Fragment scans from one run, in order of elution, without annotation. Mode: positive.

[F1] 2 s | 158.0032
(52.9525,4.34), (78.8996,4.39), (78.9970,6.35), (83.9970,4.96), (97.0078,13.07), (106.9922,25.81), (107.0144,4.82), (111.0714,4.50), (111.9513,4.95), (113.0572,4.70), (125.0029,17.87), (158.0031,100.00)

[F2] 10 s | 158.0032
(62.8857,4.26), (66.9566,3.75), (70.0086,4.79), (92.9804,4.57), (97.0078,11.52), (102.1083,4.74), (106.9920,22.79), (125.0028,12.27), (130.0090,5.19), (141.0212,4.83), (158.0027,100.00)

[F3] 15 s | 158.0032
(76.9853,4.69), (78.9972,10.26), (94.8800,6.00), (97.0076,15.31), (106.9920,21.95), (125.0026,15.14), (144.9499,4.50), (154.1265,4.57), (158.0028,100.00)

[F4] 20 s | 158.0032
(53.0824,4.88), (65.0763,4.87), (68.0360,4.32), (73.1037,4.31), (78.9970,12.55), (97.0077,14.34), (106.9393,4.29), (106.9920,27.08), (107.9191,4.97), (113.9340,4.56), (125.0029,13.34), (125.8598,5.56), (130.0014,4.27), (158.0028,100.00)

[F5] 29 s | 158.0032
(70.0026,5.37), (89.8675,6.27), (97.0077,16.10), (106.9920,29.37), (125.0027,18.41), (158.0028,100.00)

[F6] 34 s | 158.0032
(65.0354,4.55), (67.0963,4.89), (82.0149,5.03), (91.9087,5.07), (97.0078,14.48), (100.0868,5.51), (106.9920,27.29), (125.0025,15.56), (143.0383,5.40), (143.8152,5.43), (143.8357,4.52), (146.8773,4.64), (149.9494,5.39), (158.0028,100.00)

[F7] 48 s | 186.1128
(57.0225,6.34), (64.0083,6.25), (83.9289,5.54), (101.8514,5.53), (143.8133,6.07), (166.0580,5.08), (186.1123,100.00)

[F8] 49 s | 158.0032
(52.0549,5.91), (65.8931,6.13), (72.0841,5.90), (73.0450,6.26), (78.9971,12.29), (92.0673,5.95), (97.0076,10.96), (102.0265,6.36), (106.9919,27.39), (114.0195,5.60), (121.9384,6.28), (125.0026,18.01), (126.0251,6.48), (158.0027,100.00)

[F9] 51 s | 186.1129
(52.9361,6.10), (53.0324,5.55), (57.9603,5.72), (77.1015,5.69), (142.1554,6.71), (147.1567,7.13), (148.8825,5.08), (164.0047,5.60), (186.1124,100.00)

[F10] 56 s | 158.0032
(57.0804,5.21), (64.8930,4.67), (82.9777,4.45), (97.0078,10.03), (106.9920,20.91), (125.0025,16.02), (144.0439,5.44), (158.0027,100.00)

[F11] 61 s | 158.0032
(77.9969,5.11), (78.9973,8.04), (95.8766,5.10), (97.0076,16.09), (106.9920,29.44), (110.8594,6.45), (111.9616,6.11), (125.0027,22.09), (143.1239,5.56), (158.0028,100.00)

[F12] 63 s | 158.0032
(50.9071,4.92), (57.0620,4.67), (70.0284,5.18), (77.8938,5.13), (83.0002,5.37), (83.0596,6.18), (97.0077,12.68), (101.0378,5.22), (106.9921,21.39), (125.0026,16.31), (155.9119,5.00), (158.0028,100.00)

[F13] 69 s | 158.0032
(55.0570,5.14), (72.8865,5.23), (76.8982,5.69), (97.0076,11.55), (106.9921,20.59), (111.1255,6.06), (125.0024,12.28), (128.0570,4.48), (134.8277,5.83), (158.0027,100.00)

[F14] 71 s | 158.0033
(66.8992,4.79), (75.8969,5.11), (76.0253,5.29), (79.0098,5.15), (85.0527,5.03), (97.0008,5.87), (97.0078,10.19), (106.9918,21.74), (107.9695,5.18), (120.8580,5.77), (125.0027,18.07), (128.9916,5.26), (153.9834,4.57), (158.0028,100.00)

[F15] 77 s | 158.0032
(51.9974,5.19), (63.0113,5.71), (64.9107,6.76), (70.0636,5.25), (77.0132,6.32), (78.9971,11.08), (97.0076,14.61), (98.8669,5.48), (106.9921,27.29), (125.0026,15.64), (125.8548,6.61), (134.9875,4.94), (144.1619,5.77), (158.0027,100.00)

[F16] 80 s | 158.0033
(53.9248,4.57), (64.0653,4.75), (69.0312,4.79), (78.9970,8.98), (97.0716,4.89), (103.0473,5.29), (106.9920,23.00), (116.0513,5.38), (125.0025,18.73), (156.1237,4.54), (158.0027,100.00)

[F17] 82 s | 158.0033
(59.9906,6.52), (60.0574,6.24), (62.0323,6.51), (78.9972,13.68), (83.9856,7.12), (97.0077,18.73), (106.9920,38.84), (111.0661,6.92), (123.0774,6.28), (123.8401,8.38), (125.0025,19.12), (135.9641,7.04), (143.8177,7.84), (158.0027,100.00)

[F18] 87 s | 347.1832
(156.0225,4.97), (160.8763,5.18), (179.9189,5.10), (191.0676,18.70), (195.0870,5.82), (249.8994,6.56), (251.9390,5.21), (258.1135,7.34), (274.2631,6.27), (283.7753,5.32), (284.0666,18.65), (291.1198,100.00), (320.8858,5.69), (347.1822,17.52)

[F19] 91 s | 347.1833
(96.9062,4.79), (98.8631,4.14), (111.0721,4.15), (191.0677,12.49), (204.8315,4.96), (228.1220,4.96), (251.9295,5.16), (258.1926,7.62), (272.1029,4.64), (284.0658,16.83), (291.1198,100.00), (329.0540,6.60), (335.0617,4.70), (347.1823,11.87)

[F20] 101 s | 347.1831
(189.9125,4.03), (191.0679,23.24), (199.0722,5.41), (204.7607,4.03), (249.8848,4.24), (258.1910,4.29), (274.2505,4.44), (284.0667,12.37), (290.9817,4.78), (291.1198,100.00), (329.0795,5.15), (347.1819,17.42)

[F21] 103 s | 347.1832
(125.8546,4.05), (191.0680,18.95), (204.7602,5.06), (204.8271,5.14), (249.8896,4.30), (258.1240,4.41), (284.0665,11.19), (291.1199,100.00), (329.0946,4.57), (347.1823,15.50)

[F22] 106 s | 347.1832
(191.0678,15.03), (258.1664,5.86), (284.0657,8.43), (291.1198,100.00), (347.1819,15.11)

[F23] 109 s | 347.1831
(191.0678,18.19), (204.7645,4.03), (204.8299,4.98), (258.1444,4.68), (284.0664,9.03), (291.1199,100.00), (347.1823,15.30)

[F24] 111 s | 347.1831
(191.0684,18.08), (204.7652,4.10), (284.0667,10.68), (291.1206,100.00), (347.1830,13.76)

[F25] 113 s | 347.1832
(191.0678,12.92), (284.0658,7.93), (291.1198,100.00), (347.1815,16.61)

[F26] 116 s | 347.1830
(191.0678,21.30), (284.0663,6.90), (291.1198,100.00), (347.1822,18.99)

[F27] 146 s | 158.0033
(58.0417,6.32), (71.9499,6.43), (78.9970,9.41), (83.9071,6.78), (92.1217,6.84), (97.0077,12.49), (106.9920,34.16), (125.0025,22.29), (125.1421,6.26), (132.1194,6.83), (137.1592,6.34), (142.8647,7.31), (148.9720,7.26), (158.0028,100.00)

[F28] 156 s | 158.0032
(54.0407,5.65), (72.9339,5.48), (80.9990,6.16), (93.9251,6.98), (97.0078,16.31), (106.9921,26.56), (125.0025,16.81), (125.8453,6.13), (129.1344,6.28), (138.8272,6.52), (158.0028,100.00)

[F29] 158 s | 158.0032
(54.9253,5.94), (61.0877,5.31), (64.0886,5.11), (97.0076,11.49), (106.9920,20.61), (125.0025,17.69), (158.0027,100.00)

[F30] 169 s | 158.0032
(57.9654,6.09), (71.0279,5.82), (78.9971,10.89), (80.0633,5.94), (97.0078,11.24), (98.0513,6.21), (106.9920,29.52), (123.9815,5.88), (125.0025,13.82), (127.0912,5.50), (143.8149,8.69), (148.9006,7.06), (148.9873,6.40), (158.0029,100.00)

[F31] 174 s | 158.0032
(51.9744,6.30), (71.0166,8.70), (86.0060,7.15), (94.0517,6.40), (97.0077,13.22), (106.8994,6.75), (106.9921,32.98), (122.9936,7.26), (122.9965,6.49), (125.0023,15.22), (158.0028,100.00)

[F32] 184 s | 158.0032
(50.9251,7.50), (105.1111,7.24), (106.9920,25.68), (110.9290,6.19), (119.9548,6.57), (125.0026,26.73), (158.0027,100.00)

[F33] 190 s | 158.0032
(55.0597,6.57), (70.0064,5.89), (78.9972,7.85), (80.1023,5.27), (97.0078,14.75), (102.0566,5.27), (106.9920,26.07), (121.1156,5.22), (125.0026,13.96), (146.8867,6.33), (158.0027,100.00)

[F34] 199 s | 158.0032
(60.9551,6.61), (71.9345,5.35), (75.0568,5.70), (97.0078,9.53), (106.9922,31.76), (108.1086,6.18), (111.9742,7.24), (125.0027,16.48), (125.1142,6.95), (125.1633,6.03), (158.0028,100.00)

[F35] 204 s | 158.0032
(69.0160,5.99), (78.9970,8.61), (89.9195,5.98), (92.8578,6.08), (97.0076,17.63), (97.9860,5.17), (106.9919,25.32), (125.0023,20.69), (153.1511,6.41), (158.0027,100.00)

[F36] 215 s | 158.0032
(55.9398,6.34), (68.9333,5.59), (71.0721,6.77), (71.9817,5.29), (74.0322,6.09), (75.0631,6.02), (80.0474,6.42), (94.9915,5.33), (97.0077,19.98), (106.9921,32.30), (124.8474,6.75), (125.0024,21.67), (158.0027,100.00)

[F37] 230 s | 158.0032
(60.0507,6.25), (62.9852,6.12), (67.9453,5.79), (70.9935,5.85), (71.0167,7.50), (78.9972,9.53), (87.9737,5.91), (97.0076,15.38), (106.9920,23.44), (109.0272,5.80), (123.9960,6.14), (125.0025,16.72), (149.0016,6.51), (158.0028,100.00)

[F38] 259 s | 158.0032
(59.9080,6.13), (60.0395,6.34), (66.0090,6.69), (71.0166,7.22), (83.9999,7.21), (89.0373,8.73), (93.9875,6.76), (97.0077,11.63), (97.8522,5.81), (106.9920,32.08), (111.9537,5.94), (125.0025,19.89), (158.0029,100.00)

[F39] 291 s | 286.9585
(124.9997,12.54), (160.9764,20.63), (186.9921,15.58), (188.9894,12.82), (195.0869,8.75), (222.9684,41.58), (224.9657,100.00), (251.9185,10.39), (258.0491,8.41), (263.1870,8.04), (266.2432,8.10), (274.2547,8.12), (284.0665,29.17), (286.9579,14.36)

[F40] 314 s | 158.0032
(73.0645,5.61), (103.9533,7.41), (106.9920,20.89), (125.0025,16.43), (125.8520,8.59), (126.8900,6.22), (158.0028,100.00)

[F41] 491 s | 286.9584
(70.0091,7.53), (125.0000,22.16), (160.9763,14.72), (162.9738,9.52), (186.9922,12.23), (187.7797,7.14), (204.8051,9.16), (222.9689,35.47), (224.9659,100.00), (235.1471,7.97), (258.1999,7.69), (258.2255,9.00), (284.0667,25.81), (286.9586,10.15)

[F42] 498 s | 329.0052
(98.9843,23.52), (144.9467,4.32), (154.1867,4.29), (174.9920,46.73), (176.9892,21.07), (204.8080,4.89), (220.7970,5.75), (248.2652,4.86), (250.9998,45.53), (252.9967,100.00), (257.8065,4.50), (260.1257,5.08), (274.2244,5.14), (284.0667,15.11)

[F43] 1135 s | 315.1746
(111.9708,4.34), (117.0700,100.00), (148.1395,4.52), (153.1536,4.42), (193.1013,26.64), (201.2466,7.11), (204.8077,6.26), (249.8869,5.87), (258.0791,6.60), (274.2538,5.09), (275.3074,4.73), (284.0661,18.76), (294.8423,4.47), (302.3619,4.83)

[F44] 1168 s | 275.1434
(83.0831,5.53), (86.9593,5.00), (104.9538,5.33), (129.9676,5.01), (131.0492,100.00), (167.8157,5.57), (170.9781,6.13), (171.0768,5.13), (201.2440,13.20), (204.8033,6.62), (258.0821,8.64), (259.1895,5.52), (269.0027,5.32), (275.1432,7.74)

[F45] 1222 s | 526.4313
(143.8243,6.26), (199.0228,6.51), (201.2406,8.62), (204.8017,5.68), (204.8125,5.96), (222.1209,6.19), (255.1395,5.42), (258.1281,5.48), (274.2800,6.62), (284.0663,16.28), (290.7143,5.45), (327.2006,100.00), (391.2832,17.77), (472.4854,6.31)

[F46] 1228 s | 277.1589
(71.0169,6.27), (113.0508,6.43), (118.1175,5.79), (131.1510,6.48), (133.0648,100.00), (149.1234,8.95), (199.0552,6.29), (201.2416,10.50), (204.8103,10.22), (251.8783,6.56), (258.0634,8.16), (258.0853,7.57), (258.1505,6.37), (277.1593,9.42)

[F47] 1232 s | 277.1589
(131.0490,4.47), (133.0648,100.00), (143.8192,4.75), (153.8241,4.25), (173.0952,4.02), (201.2401,5.28), (204.8138,5.15), (258.1459,4.98), (258.2220,4.02), (277.1579,9.94)

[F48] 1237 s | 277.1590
(125.8591,11.34), (131.0491,60.60), (133.0648,100.00), (201.2415,10.09), (204.8101,12.38), (224.2788,7.29), (251.9075,7.59), (258.0118,6.85), (258.1848,6.99), (258.7647,6.83), (267.1583,6.65), (268.8052,6.54), (274.2648,8.56), (277.1590,13.85)

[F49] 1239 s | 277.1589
(72.0338,5.36), (85.0568,5.71), (131.0491,100.00), (133.0648,49.22), (199.0433,8.59), (201.2430,6.59), (204.8134,8.54), (238.1698,5.58), (244.7546,5.39), (258.0297,9.84), (258.1160,7.89), (267.7397,5.42), (274.2742,6.39), (277.1578,13.31)

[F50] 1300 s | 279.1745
(68.0000,6.01), (76.8965,5.67), (130.1040,5.96), (133.0648,100.00), (149.0236,17.81), (173.7956,5.18), (199.2498,5.73), (201.2369,9.32), (212.2452,5.51), (257.9970,6.02), (258.0864,6.03), (258.1259,11.35), (270.8865,6.16), (279.1736,13.49)

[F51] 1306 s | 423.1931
(133.0648,35.47), (137.8486,6.46), (201.2360,10.41), (204.8113,7.97), (258.0717,8.66), (258.1347,6.34), (279.1738,100.00), (284.0664,18.31), (301.1557,20.07), (302.9560,5.98), (335.0589,7.93), (373.3255,6.06), (391.2835,23.65), (423.1931,6.56)

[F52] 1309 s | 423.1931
(125.8553,8.70), (133.0647,36.94), (201.2377,13.98), (204.8096,9.69), (258.0865,6.70), (258.1021,7.05), (258.1153,6.35), (274.2559,10.41), (279.1737,100.00), (284.0665,22.77), (301.1557,24.78), (373.2916,9.48), (418.5004,9.69), (423.1935,8.65)

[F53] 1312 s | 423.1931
(125.8634,8.35), (133.0648,37.82), (201.2376,10.53), (202.9108,7.93), (204.8086,8.26), (209.9890,9.82), (251.9185,9.12), (258.0812,9.10), (258.1662,9.75), (258.1809,8.58), (279.1738,100.00), (284.0659,22.96), (301.1560,24.87), (335.0541,7.92)

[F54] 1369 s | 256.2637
(68.9726,61.87), (73.0416,56.15), (139.1630,65.53), (154.9644,57.42), (175.9922,57.91), (183.8592,68.75), (199.1810,62.21), (201.2291,89.01), (204.7899,100.00), (205.1960,58.54), (223.2194,61.08), (227.9346,56.10), (241.8110,61.82), (254.2709,61.72)

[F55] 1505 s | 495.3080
(125.8540,5.22), (161.1796,4.46), (201.2234,8.39), (258.1015,6.29), (284.0661,17.92), (289.7819,4.45), (305.8149,5.41), (360.3934,5.26), (369.2392,100.00), (403.7437,4.88), (408.0425,5.47), (418.4929,7.71), (472.4434,7.00), (495.3048,4.82)

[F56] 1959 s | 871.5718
(258.0789,6.70), (284.0660,22.05), (328.9283,6.79), (373.3039,9.81), (472.4639,9.87), (533.2502,6.81), (537.5606,8.97), (644.6970,10.29), (792.8441,7.16), (800.7066,7.52), (804.9860,8.87), (810.7217,6.68), (839.9386,7.12), (871.5712,100.00)

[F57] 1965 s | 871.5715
(258.0586,6.98), (258.0908,8.12), (284.0664,24.61), (308.3092,7.03), (373.2938,11.13), (443.5384,7.37), (472.4472,8.47), (537.5441,8.38), (593.2745,10.77), (644.6681,11.40), (741.4237,7.01), (804.9873,9.64), (840.7859,10.51), (871.5702,100.00)

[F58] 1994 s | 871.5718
(251.8416,5.67), (258.1075,5.74), (284.0665,16.32), (418.5104,5.77), (434.3975,5.14), (472.4633,7.92), (525.9365,5.32), (593.2709,8.80), (644.3911,5.35), (644.7037,7.43), (651.9694,5.06), (767.6542,5.01), (818.8435,6.63), (871.5707,100.00)

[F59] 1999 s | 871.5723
(251.8475,5.14), (274.2732,6.59), (284.0669,17.54), (373.3169,6.74), (472.4785,7.04), (593.2756,11.55), (606.2230,5.00), (617.1123,5.78), (644.7239,8.34), (704.3447,5.11), (735.7493,5.95), (802.3244,5.31), (839.9753,5.25), (871.5710,100.00)

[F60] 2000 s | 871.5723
(258.0551,31.79), (284.0668,100.00), (328.9359,33.62), (415.1796,29.47), (555.2720,29.57), (636.9664,29.30), (644.7119,76.71), (666.8211,27.98), (711.1625,27.76), (735.7555,54.25), (787.3270,34.55), (811.8138,30.59), (821.3664,31.84), (867.0147,30.18)

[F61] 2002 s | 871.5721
(249.9196,5.21), (284.0659,14.69), (335.0757,4.96), (338.0880,4.96), (373.3362,5.14), (374.0460,4.84), (380.9000,4.69), (393.7506,4.62), (472.5025,6.93), (510.8322,4.85), (546.0751,5.51), (559.9271,4.40), (804.9963,5.38), (871.5703,100.00)

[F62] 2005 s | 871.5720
(258.0453,32.18), (258.1358,32.03), (284.0663,100.00), (328.9177,42.97), (368.3299,35.74), (373.3236,34.18), (394.8794,28.27), (472.4833,39.79), (537.5891,39.53), (602.1284,29.86), (642.4904,29.64), (644.6819,46.26), (840.7886,46.56), (841.7206,31.47)

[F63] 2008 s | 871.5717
(258.1118,35.25), (258.1303,39.36), (284.0665,100.00), (358.9138,30.64), (472.4749,35.69), (499.3576,33.67), (540.6910,31.54), (588.5121,34.25), (593.2696,34.84), (604.2766,34.64), (644.6404,66.41), (702.8867,31.62), (715.7004,41.82), (840.7744,38.06)

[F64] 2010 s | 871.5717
(258.0305,30.54), (258.0905,28.83), (284.0665,100.00), (373.3153,30.44), (472.4773,30.88), (537.5708,37.21), (604.9315,27.91), (607.7166,30.71), (617.1119,30.10), (625.8643,30.40), (632.3351,27.91), (644.6583,42.70), (681.7388,33.40), (804.9925,40.45)

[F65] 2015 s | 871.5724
(269.8131,5.18), (274.2705,6.51), (284.0667,13.98), (472.4674,5.65), (519.5032,5.50), (524.4486,5.37), (537.5699,5.49), (593.2753,12.11), (644.6973,7.77), (735.5505,7.31), (804.9858,8.20), (839.9445,6.79), (840.8224,5.70), (871.5709,100.00)

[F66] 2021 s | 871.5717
(257.9503,30.32), (258.0214,31.10), (258.0357,38.89), (258.1119,30.79), (284.0661,100.00), (328.9463,38.70), (335.0282,38.40), (373.2878,37.55), (418.4944,38.60), (472.4413,66.41), (609.7816,34.91), (645.3260,30.37), (652.7094,31.25), (745.7974,32.69)

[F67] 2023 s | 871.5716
(258.0837,9.48), (284.0666,12.48), (328.9513,5.38), (410.4181,4.26), (418.4914,6.48), (472.4384,4.53), (521.8046,4.34), (533.2554,5.91), (537.5310,4.39), (593.2748,10.07), (644.7447,5.97), (796.5134,4.06), (804.9899,6.85), (871.5705,100.00)

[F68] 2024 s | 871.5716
(251.8475,39.94), (258.0978,36.13), (258.2067,35.72), (284.0664,100.00), (298.2937,30.74), (328.9441,40.89), (504.2287,28.30), (537.5330,36.65), (593.2742,28.56), (644.7322,43.14), (804.9816,46.12), (838.9635,29.71), (840.7800,43.68), (863.5844,29.81)

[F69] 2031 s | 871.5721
(258.0966,47.75), (258.1503,36.21), (284.0662,100.00), (408.1953,27.78), (441.4775,33.74), (455.9473,33.64), (472.5054,48.44), (593.7537,28.76), (603.2737,28.49), (742.5505,34.16), (757.2382,31.79), (788.6674,32.50), (788.8117,31.69), (818.8633,33.50)

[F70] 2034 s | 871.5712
(251.8507,33.42), (258.0966,31.67), (258.1186,42.60), (258.1807,28.74), (284.0663,100.00), (340.0729,27.54), (418.5050,47.29), (472.4487,44.07), (567.6797,27.49), (606.8765,28.30), (644.7362,46.26), (651.6795,25.34), (739.9222,28.66), (840.7990,58.64)

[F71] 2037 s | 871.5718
(236.9517,29.52), (258.0997,33.52), (258.1389,38.04), (258.1690,41.92), (260.7850,36.89), (284.0659,100.00), (302.3733,32.47), (373.2994,37.87), (395.0208,32.98), (472.4518,44.63), (509.9204,29.61), (537.5642,34.84), (644.7236,48.63), (735.1346,41.33)

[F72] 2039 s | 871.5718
(258.0683,35.86), (284.0670,100.00), (328.9233,33.42), (364.3152,32.23), (373.3153,35.35), (472.4778,35.06), (535.4893,33.94), (604.4251,31.64), (616.1509,31.69), (644.6940,65.77), (803.6265,30.59), (804.9855,37.50), (832.7038,30.69), (840.7734,45.85)

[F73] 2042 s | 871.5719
(241.8577,29.57), (251.8287,29.03), (258.1026,38.31), (258.1397,31.13), (284.0669,100.00), (302.3572,41.09), (328.9226,40.01), (335.0220,36.62), (389.4499,29.93), (499.4550,28.56), (584.0705,32.81), (593.4392,28.76), (644.6846,40.41), (804.9879,32.42)

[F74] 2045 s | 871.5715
(254.7393,33.81), (258.0715,34.89), (258.1102,47.66), (258.1899,57.76), (284.0673,100.00), (302.8064,36.84), (373.2989,32.98), (418.5050,45.70), (537.5480,41.24), (596.5529,33.79), (632.2032,37.21), (644.7250,56.84), (651.0350,33.69), (839.9171,34.69)

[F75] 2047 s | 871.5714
(249.9118,30.52), (251.8699,32.47), (258.1130,27.83), (284.0665,100.00), (429.0116,28.05), (454.5452,32.32), (472.4942,41.92), (476.2306,27.08), (537.5942,33.62), (537.6317,31.27), (644.7853,66.41), (736.1918,26.98), (749.7993,32.30), (840.7854,26.05)

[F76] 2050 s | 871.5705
(258.0501,30.08), (258.1144,40.65), (284.0664,100.00), (328.9673,29.76), (373.3056,41.82), (418.5133,42.46), (472.4655,43.80), (555.7837,29.96), (617.0869,38.65), (635.0234,35.72), (644.7717,47.83), (645.0175,30.42), (804.9876,38.11), (826.4060,29.79)

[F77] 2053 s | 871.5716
(258.1290,27.05), (273.8101,33.11), (284.0662,100.00), (335.0264,27.93), (472.4377,45.63), (545.9675,30.20), (594.8473,29.25), (634.0627,27.00), (644.7703,37.23), (735.6154,27.05), (737.6996,27.86), (798.6505,34.77), (811.8811,29.13), (840.8043,41.50)

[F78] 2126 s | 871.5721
(258.0929,8.15), (284.0663,21.70), (373.2611,7.76), (389.7394,6.64), (460.5082,8.44), (472.4050,9.36), (537.4933,7.12), (688.9818,7.57), (700.6116,6.75), (708.9070,7.03), (735.4921,7.08), (753.0344,7.45), (840.7895,8.37), (871.5711,100.00)

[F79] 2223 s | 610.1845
(161.2042,8.04), (199.0171,8.50), (201.2429,12.95), (239.0929,8.00), (258.0349,8.44), (258.0772,7.51), (268.9774,8.69), (284.0662,21.94), (285.0099,10.17), (335.0495,8.56), (335.2585,7.54), (355.0693,100.00), (418.4084,7.65), (472.4756,11.36)

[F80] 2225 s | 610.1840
(161.1970,5.40), (251.8732,6.37), (257.9935,5.96), (268.9775,7.24), (274.2686,7.91), (284.0660,16.59), (285.0099,9.61), (299.0611,5.81), (328.9771,4.97), (355.0690,100.00), (537.5671,5.17), (568.9521,5.12), (599.8019,4.57), (600.3712,4.82)

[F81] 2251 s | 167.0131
(84.9598,99.71), (125.9863,100.00), (143.9967,47.63), (167.0123,10.22)

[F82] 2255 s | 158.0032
(59.0677,6.49), (64.9898,6.01), (67.0702,6.48), (70.9301,6.27), (73.0023,6.35), (91.0234,6.60), (97.0076,15.87), (106.9920,31.45), (112.0046,5.75), (125.0025,18.74), (130.0078,9.16), (142.8181,5.90), (151.0690,6.16), (158.0027,100.00)

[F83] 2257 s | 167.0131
(55.0714,4.23), (61.0044,6.23), (71.9359,4.29), (82.0194,4.30), (84.9598,100.00), (86.0275,4.20), (125.8463,4.61), (125.9862,92.63), (142.9710,5.46), (143.8198,5.08), (143.9969,30.88), (148.8618,4.52), (151.0299,4.22), (161.1926,6.02)

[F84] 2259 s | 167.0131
(61.0036,5.16), (75.8951,5.81), (75.9094,4.55), (82.0196,6.03), (84.9597,100.00), (87.0582,5.10), (118.1185,4.89), (119.0260,4.71), (119.9053,5.69), (125.9862,86.67), (143.9967,40.84), (161.2016,7.18)

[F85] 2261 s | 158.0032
(60.0412,2.64), (72.0163,2.78), (76.0979,2.94), (78.9972,8.76), (97.0078,13.18), (106.9922,31.15), (112.9349,2.91), (115.9322,2.83), (118.8549,2.68), (120.0237,3.15), (125.0027,18.32), (137.1008,2.98), (148.0188,3.82), (158.0030,100.00)

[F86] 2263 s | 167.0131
(71.0167,6.35), (71.0815,6.86), (75.0668,6.32), (76.0126,5.22), (84.9597,100.00), (93.9688,6.25), (113.1541,7.30), (125.9862,95.65), (143.8124,8.50), (143.9968,39.99), (161.2070,9.04), (161.8091,6.63)

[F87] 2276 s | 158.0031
(78.9972,8.11), (82.9566,1.88), (88.0333,2.17), (89.1114,1.84), (97.0076,15.25), (97.1075,2.06), (106.9920,29.79), (118.0029,1.95), (120.0233,2.41), (125.0025,22.90), (130.0078,4.27), (142.1621,2.33), (150.1598,1.86), (158.0028,100.00)

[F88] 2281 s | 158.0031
(52.0401,2.27), (64.0294,1.74), (66.8947,2.15), (78.9970,7.52), (93.0053,2.43), (97.0077,18.47), (106.9920,30.59), (114.1435,1.91), (125.0026,18.97), (125.8637,2.68), (130.0080,4.73), (158.0027,100.00)

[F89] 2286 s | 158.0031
(73.8901,1.93), (78.9971,10.31), (83.1109,1.79), (92.9819,1.82), (97.0076,14.97), (106.9920,24.62), (108.9557,2.09), (113.0155,2.60), (120.9765,1.82), (125.0026,16.03), (126.9188,2.04), (130.0081,5.11), (131.0477,1.81), (158.0027,100.00)

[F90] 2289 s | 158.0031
(50.9484,2.25), (66.8799,1.97), (68.0088,2.21), (78.9971,8.80), (90.0716,2.01), (97.0076,18.93), (106.9921,27.54), (120.0235,3.09), (125.0026,21.41), (130.0078,4.06), (148.0181,3.05), (158.0027,100.00)

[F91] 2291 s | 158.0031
(58.0211,2.66), (64.0595,2.67), (66.9751,2.29), (67.8821,2.33), (73.9463,2.20), (78.9970,9.10), (97.0076,14.79), (106.9920,34.45), (114.1446,2.34), (125.0026,17.21), (128.1366,2.59), (130.0079,5.66), (147.0159,2.91), (158.0027,100.00)

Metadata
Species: Dunaliella tertiolecta
MS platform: LTQ Orbitrap
Preparation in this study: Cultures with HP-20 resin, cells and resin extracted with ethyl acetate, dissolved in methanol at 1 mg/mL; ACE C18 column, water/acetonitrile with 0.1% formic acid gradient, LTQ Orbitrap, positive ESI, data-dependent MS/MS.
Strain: CCAP 19-6B
Material: microalgal culture extract
Extract: ethyl acetate
Dataset: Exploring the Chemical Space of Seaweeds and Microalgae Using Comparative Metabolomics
